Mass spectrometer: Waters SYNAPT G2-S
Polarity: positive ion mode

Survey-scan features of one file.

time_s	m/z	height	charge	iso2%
728	118.998	3.7e3	-	-
728	168.020	3.5e3	-	-
728	220.061	3.1e3	1	-
728	165.040	2.8e3	-	-
728	254.108	2.7e3	-	-
728	149.009	2.7e3	-	-
728	548.833	2.3e3	-	-
728	688.519	2.2e3	-	-
728	611.855	1.8e3	2	-
728	138.009	1.7e3	-	-
728	193.050	1.3e3	-	-
728	135.993	1.2e3	-	-
728	282.279	1.1e3	-	-
729	1156.694	2.2e5	1	20
729	587.364	7.6e4	2	-
729	1177.622	1.2e4	1	30
729	578.851	6.0e3	2	-
729	597.829	5.6e3	2	-
729	1052.630	4.0e3	1	-
729	526.819	2.7e3	-	-
729	628.497	2.5e3	-	-
729	1161.649	2.0e3	-	-
729	589.842	1.5e3	-	-
730	1112.669	2.7e5	1	20
730	565.351	5.8e4	2	-
730	1133.597	1.5e4	1	29
730	556.838	7.1e3	2	-
730	575.815	3.6e3	2	-
730	504.807	2.9e3	2	-
730	1117.623	2.5e3	1	-
730	964.567	1.2e3	-	-
731	534.825	6.3e3	2	-
731	848.628	6.1e3	1	-
731	1008.605	4.3e3	1	-
731	105.070	3.0e3	-	-
731	482.794	1.9e3	-	-
731	1095.639	1.3e3	-	-
732	1068.643	2.6e5	1	18
732	543.338	3.3e4	2	-
732	1089.571	1.5e4	1	28
732	964.583	4.0e3	1	-
732	1073.595	2.5e3	1	-
732	399.324	2.0e3	-	-
732	1051.616	1.4e3	-	-
732	553.803	1.4e3	-	-
733	1024.617	2.0e5	1	17
733	521.325	1.4e4	2	-
733	1045.546	1.3e4	1	22
733	878.399	4.2e3	-	-
733	920.554	3.0e3	1	-
733	512.812	2.7e3	2	-
733	285.290	2.1e3	-	-
733	1029.570	1.8e3	-	-
733	105.034	1.5e3	-	-
734	980.591	1.0e5	1	16
734	1001.519	7.0e3	1	26
734	499.312	4.3e3	2	-
735	957.491	3.2e3	-	-
736	936.564	3.6e4	1	17
736	584.471	2.9e3	1	-
736	163.076	2.5e3	-	-
737	892.538	1.5e4	1	14
737	804.601	1.0e4	1	13
738	848.512	5.8e3	1	-
738	415.133	1.8e3	-	-
738	825.532	9.4e2	-	-
739	400.186	1.2e3	-	-
739	484.383	9.7e2	-	-
740	804.486	2.5e3	-	-
740	791.397	1.3e3	-	-
740	541.448	1.1e3	-	-
740	493.134	1.0e3	-	-
741	306.097	1.6e3	-	-
741	539.256	1.1e3	-	-
742	760.575	1.9e4	1	12
742	399.250	1.2e4	1	-
742	299.161	2.1e3	-	-
742	781.506	1.9e3	1	-
742	710.239	1.0e3	-	-
744	611.313	6.6e3	-	-
744	149.023	5.4e3	-	-
744	802.621	2.0e3	1	-
744	635.208	1.5e3	-	-
744	597.220	1.4e3	-	-
745	242.284	4.9e3	1	-
745	496.419	2.4e3	1	-
745	670.194	2.4e3	-	-
745	351.098	2.0e3	-	-
745	613.317	1.8e3	1	-
745	713.184	1.4e3	-	-
745	808.334	1.1e3	-	-
746	964.435	1.3e4	1	17
746	1005.463	2.4e3	-	-
746	531.369	1.4e3	-	-
746	377.187	1.1e3	-	-
747	348.325	2.0e3	1	-
747	594.219	1.1e3	-	-
748	473.316	3.5e3	1	-
748	1156.699	1.5e3	-	-
749	716.549	2.5e4	1	12
749	612.315	3.1e3	-	-
749	737.479	3.0e3	1	-
749	209.012	1.9e3	-	-
749	417.152	1.9e3	-	-
750	653.219	4.8e3	-	-
750	710.229	2.2e3	-	-
750	346.310	1.6e3	1	-
750	452.393	1.0e3	-	-
751	401.171	4.0e3	-	-
751	612.243	1.8e3	-	-
751	749.263	1.1e3	-	-
751	493.111	1.1e3	-	-
752	614.229	5.1e3	1	-
752	648.263	2.4e3	-	-
752	691.291	2.0e3	-	-
752	268.978	1.3e3	-	-
752	644.268	1.1e3	-	-
752	718.305	9.5e2	-	-
753	693.452	4.0e3	1	16
754	672.523	3.0e4	1	10
754	284.031	1.9e3	-	-
754	102.092	1.6e3	-	-
754	284.331	1.6e3	-	-
754	447.183	9.4e2	-	-
756	649.265	1.2e3	1	-
757	1050.472	3.0e3	-	-
757	480.204	2.1e3	-	-
757	149.024	1.3e3	-	-
757	656.435	1.1e3	2	-
758	634.423	1.8e3	2	-
758	211.990	1.7e3	-	-
758	254.962	1.2e3	-	-
758	180.037	1.2e3	-	-
760	628.497	3.3e4	1	8
760	575.242	1.1e4	1	-
760	613.227	9.9e3	-	-
760	689.290	6.0e3	1	-
760	595.216	5.7e3	-	-
760	649.426	5.3e3	1	14
760	669.193	4.8e3	1	36
760	632.254	4.2e3	1	-
760	612.411	3.4e3	2	-
760	252.017	3.3e3	-	-
760	597.216	1.5e3	-	-
760	613.314	1.5e3	-	-
760	270.957	1.2e3	-	-
760	611.469	1.1e3	-	-
760	210.009	1.1e3	-	-
760	633.453	1.0e3	-	-
760	229.001	9.8e2	-	-
760	642.336	9.5e2	-	-
760	775.297	9.4e2	-	-
761	300.992	3.8e4	1	13
761	590.398	4.5e3	2	-
761	654.221	2.5e3	-	-
762	1162.762	3.1e3	1	19
762	758.596	1.9e3	1	-
762	594.215	1.5e3	-	-
763	1118.737	4.6e3	1	19
763	568.386	3.9e3	2	-
764	304.300	8.8e5	1	2
764	212.237	1.1e4	1	-
764	1074.711	7.9e3	1	21
764	605.401	4.5e3	1	-
764	546.372	3.7e3	2	-
764	355.299	2.0e3	1	-
764	567.444	1.4e3	-	-
765	584.471	3.0e4	1	7
765	347.315	3.3e3	-	-
765	589.426	1.4e3	-	-
765	1095.637	1.3e3	1	-
766	1030.685	9.1e3	1	19
766	524.359	3.3e3	2	-
767	308.294	4.0e4	1	2
767	1051.614	1.5e3	-	-
768	986.659	9.0e3	1	19
769	942.633	7.1e3	1	17
769	502.346	1.7e3	2	-
769	1007.590	1.3e3	1	-
770	540.445	2.6e4	1	7
770	561.375	4.2e3	1	-
770	523.419	2.4e3	1	-
770	480.203	2.0e3	-	-
770	545.402	1.7e3	-	-
770	963.560	1.0e3	-	-
771	898.606	3.9e3	1	18
771	269.303	1.1e3	-	-
772	854.581	2.6e3	1	-
773	360.362	2.5e5	1	3
774	496.420	1.9e4	1	6
774	268.300	4.4e3	-	-
774	479.393	4.3e3	1	-
774	517.348	3.5e3	1	-
774	501.375	3.2e3	-	-
774	408.368	2.0e3	-	-
774	810.555	1.6e3	1	-
774	392.348	1.1e3	-	-
776	591.216	1.4e4	1	-
776	210.991	8.2e3	-	-
776	416.158	7.5e3	-	-
